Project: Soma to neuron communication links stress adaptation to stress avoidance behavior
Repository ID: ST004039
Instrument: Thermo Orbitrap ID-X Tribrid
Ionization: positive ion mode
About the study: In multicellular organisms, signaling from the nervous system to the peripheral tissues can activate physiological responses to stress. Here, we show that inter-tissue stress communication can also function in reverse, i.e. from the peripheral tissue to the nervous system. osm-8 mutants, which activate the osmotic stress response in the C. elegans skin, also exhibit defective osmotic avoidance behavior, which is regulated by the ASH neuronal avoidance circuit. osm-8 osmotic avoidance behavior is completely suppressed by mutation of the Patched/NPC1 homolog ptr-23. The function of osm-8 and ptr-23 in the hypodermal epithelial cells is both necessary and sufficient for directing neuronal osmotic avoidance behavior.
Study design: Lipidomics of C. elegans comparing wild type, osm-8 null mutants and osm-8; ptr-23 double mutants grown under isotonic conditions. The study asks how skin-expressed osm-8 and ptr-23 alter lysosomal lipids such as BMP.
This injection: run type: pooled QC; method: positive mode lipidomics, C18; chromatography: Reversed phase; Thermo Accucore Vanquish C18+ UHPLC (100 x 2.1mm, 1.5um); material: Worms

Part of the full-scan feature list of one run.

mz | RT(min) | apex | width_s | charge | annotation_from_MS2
936.8003 | 20.86 | 2.0e7 | 6 | 1 | TG 57:7, C60H102O6 [M+NH4]+
956.8634 | 20.86 | 1.0e7 | 9 | 1 |
796.7385 | 20.86 | 7.9e6 | 8 | 1 |
834.7539 | 20.88 | 1.7e8 | 6 | 1 |
886.7847 | 20.88 | 9.3e7 | 8 | 1 | TG 53:4, C56H100O6 [M+NH4]+
904.8319 | 20.88 | 2.6e7 | 9 | 1 |
918.8474 | 20.91 | 2.5e7 | 9 | 1 |
970.8788 | 20.91 | 8.2e6 | 8 | 1 |
982.8781 | 20.91 | 3.7e6 | 15 | 1 |
848.7692 | 20.93 | 1.7e8 | 6 | 1 | TG 50:2, C53H98O6 [M+NH4]+
912.8003 | 20.93 | 2.8e7 | 8 | 1 | TG 55:5, C58H102O6 [M+NH4]+
810.7536 | 20.93 | 7.3e6 | 6 | 1 |
996.8943 | 20.93 | 2.5e6 | 8 | 1 |
829.7979 | 20.96 | 2.9e7 | 6 | 1 |
823.7575 | 20.96 | 1.9e7 | 12 | 1 |
938.8140 | 20.96 | 5.7e6 | 20 | 1 | TG 57:6, C60H104O6 [M+NH4]+
858.8321 | 20.96 | 1.8e6 | 9 | - |
860.7692 | 20.98 | 1.6e8 | 12 | 1 | TG 51:3, C54H98O6 [M+NH4]+
930.8474 | 20.98 | 2.1e7 | 8 | 1 |
708.6860 | 20.98 | 2.2e6 | 6 | - |
836.7694 | 21.01 | 5.3e7 | 8 | 1 | TG 49:1, C52H98O6 [M+NH4]+
944.8635 | 21.01 | 2.7e7 | 11 | 1 |
906.8456 | 21.01 | 9.8e6 | 17 | 1 |
874.7849 | 21.04 | 1.8e8 | 8 | 1 |
900.8004 | 21.04 | 4.7e7 | 11 | 1 |
958.8790 | 21.04 | 2.7e7 | 8 | 1 |
920.8626 | 21.04 | 8.2e6 | 15 | 1 |
888.8004 | 21.06 | 1.6e8 | 12 | 1 | TG 53:3, C56H102O6 [M+NH4]+
926.8156 | 21.06 | 8.3e6 | 15 | 1 | TG 56:5, C59H104O6 [M+NH4]+
984.8945 | 21.06 | 5.1e6 | 9 | 1 |
914.8160 | 21.09 | 3.8e7 | 8 | 1 |
862.7850 | 21.11 | 1.3e8 | 8 | 1 |
932.8629 | 21.11 | 2.1e7 | 17 | 1 |
940.8321 | 21.11 | 9.0e6 | 8 | 1 | TG 57:5, C60H106O6 [M+NH4]+
998.9100 | 21.11 | 3.0e6 | 6 | 1 |
825.7732 | 21.11 | 2.3e6 | 8 | 1 |
876.8005 | 21.14 | 1.7e8 | 8 | 1 |
946.8789 | 21.14 | 3.6e7 | 8 | 1 |
839.7885 | 21.14 | 3.0e6 | 12 | 1 |
952.8309 | 21.14 | 2.0e6 | 8 | - | C61H110NO6+
850.7848 | 21.16 | 3.5e7 | 11 | 1 |
902.8160 | 21.21 | 1.8e8 | 6 | 1 |
864.8007 | 21.21 | 3.8e7 | 9 | 1 | TG 51:1, C54H102O6 [M+NH4]+
972.8945 | 21.21 | 2.8e7 | 14 | 1 | C62H118NO6+
928.8316 | 21.21 | 2.4e7 | 8 | 1 | TG 56:4, C59H106O6 [M+NH4]+
934.8765 | 21.21 | 8.3e6 | 15 | 1 |
986.9102 | 21.24 | 2.5e7 | 9 | 1 |
916.8317 | 21.27 | 9.6e7 | 11 | 1 | TG 55:3, C58H106O6 [M+NH4]+
942.8478 | 21.27 | 1.2e7 | 11 | 1 |
954.8477 | 21.27 | 2.8e6 | 8 | 1 | TG 58:5, C61H108O6 [M+NH4]+
890.8164 | 21.29 | 1.5e8 | 6 | 1 |
960.8946 | 21.29 | 2.5e7 | 14 | 1 |
853.8044 | 21.29 | 3.0e6 | 8 | 1 |
904.8318 | 21.32 | 1.1e8 | 9 | 1 | TG 54:2, C57H106O6 [M+NH4]+
974.9101 | 21.32 | 3.0e7 | 8 | 1 |
878.8166 | 21.34 | 4.4e7 | 8 | 1 |
988.9252 | 21.34 | 1.5e7 | 14 | 1 |
948.8917 | 21.34 | 8.6e6 | 20 | 1 | C60H118NO6+
1000.9258 | 21.37 | 1.9e7 | 14 | 1 |
962.9076 | 21.37 | 8.0e6 | 12 | 1 |
930.8476 | 21.39 | 1.2e8 | 6 | 1 |
893.8357 | 21.39 | 1.6e7 | 9 | 1 |
1014.9415 | 21.39 | 1.5e7 | 6 | 1 |
956.8635 | 21.39 | 1.4e7 | 6 | 1 | TG 58:4, C61H110O6 [M+NH4]+
977.9278 | 21.39 | 3.2e6 | 17 | 1 |
369.3514 | 21.44 | 1.3e7 | 5 | 1 | C27H45+
1333.3214 | 21.44 | 7.7e6 | 5 | 1 |
675.6776 | 21.44 | 3.2e6 | 5 | 1 |
918.8478 | 21.47 | 5.9e7 | 8 | 1 |
1002.9391 | 21.47 | 8.6e6 | 12 | 1 |
944.8636 | 21.49 | 2.5e7 | 11 | 1 | TG 57:3, C60H110O6 [M+NH4]+
874.8219 | 21.49 | 1.1e7 | 6 | 1 |
970.8792 | 21.49 | 3.7e6 | 11 | 1 |
900.8377 | 21.49 | 2.0e6 | 11 | 1 |
906.8479 | 21.52 | 2.6e7 | 6 | 1 |
888.8376 | 21.52 | 6.7e6 | 9 | 1 |
990.9365 | 21.52 | 4.0e6 | 20 | 1 |
862.8218 | 21.52 | 3.7e6 | 9 | 1 |
1028.9573 | 21.52 | 2.8e6 | 12 | 1 |
932.8633 | 21.54 | 3.7e7 | 9 | 1 | TG 56:2, C59H110O6 [M+NH4]+
958.8793 | 21.54 | 1.8e7 | 8 | 1 | TG 58:3, C61H112O6 [M+NH4]+
902.8530 | 21.54 | 6.2e6 | 14 | 1 |
984.8949 | 21.54 | 2.5e6 | 8 | 1 |
876.8373 | 21.57 | 2.0e7 | 6 | 1 |
921.8671 | 21.57 | 7.8e6 | 9 | 1 |
478.3889 | 21.57 | 5.6e6 | 194 | 1 | C29H52NO4+
492.4046 | 21.57 | 3.1e6 | 53 | 1 | C30H54NO4+
946.9149 | 21.57 | 2.3e6 | 5 | 1 |
960.9306 | 21.57 | 2.2e6 | 8 | 1 |
890.8531 | 21.60 | 9.1e6 | 9 | 1 |
1016.9569 | 21.60 | 4.0e6 | 14 | 1 |
946.8792 | 21.62 | 3.0e7 | 8 | 1 |
972.8949 | 21.62 | 9.1e6 | 9 | 1 | TG 59:3, C62H114O6 [M+NH4]+
864.8373 | 21.62 | 3.3e6 | 6 | 1 |
1030.9727 | 21.62 | 2.5e6 | 11 | 1 |
916.8686 | 21.65 | 3.7e6 | 11 | 1 |
960.8949 | 21.67 | 1.6e7 | 12 | 1 | TG 58:2, C61H114O6 [M+NH4]+
934.8791 | 21.67 | 1.4e7 | 6 | 1 |
986.9105 | 21.67 | 2.9e6 | 18 | 1 | TG 60:3, C63H116O6 [M+NH4]+
989.9300 | 21.70 | 2.5e6 | 21 | - |
904.8687 | 21.72 | 9.8e6 | 6 | 1 | C58H114NO5+
932.8989 | 21.72 | 1.9e6 | 6 | 1 |
949.8975 | 21.75 | 3.3e6 | 18 | - |
974.9108 | 21.77 | 1.1e7 | 8 | 1 | TG 59:2, C62H116O6 [M+NH4]+
1000.9264 | 21.77 | 2.1e6 | 9 | 1 | TG 61:3, C64H118O6 [M+NH4]+
892.8687 | 21.80 | 1.8e6 | 6 | 1 | C57H114NO5+
391.2841 | 21.82 | 5.7e6 | 301 | 1 |
988.9265 | 21.85 | 3.6e6 | 21 | - | TG 60:2, C63H118O6 [M+NH4]+
963.9144 | 21.85 | 2.8e6 | 8 | 1 |
1002.9421 | 21.95 | 3.5e6 | 8 | 1 | TG 61:2, C64H120O6 [M+NH4]+
1016.9576 | 21.98 | 2.1e6 | 16 | 1 | TG 62:2, C65H122O6 [M+NH4]+
436.3418 | 26.02 | 2.0e6 | 280 | - | C26H46NO4+
268.9983 | 26.38 | 8.6e6 | 6 | 1 |
433.0043 | 26.38 | 1.8e6 | 6 | 1 |
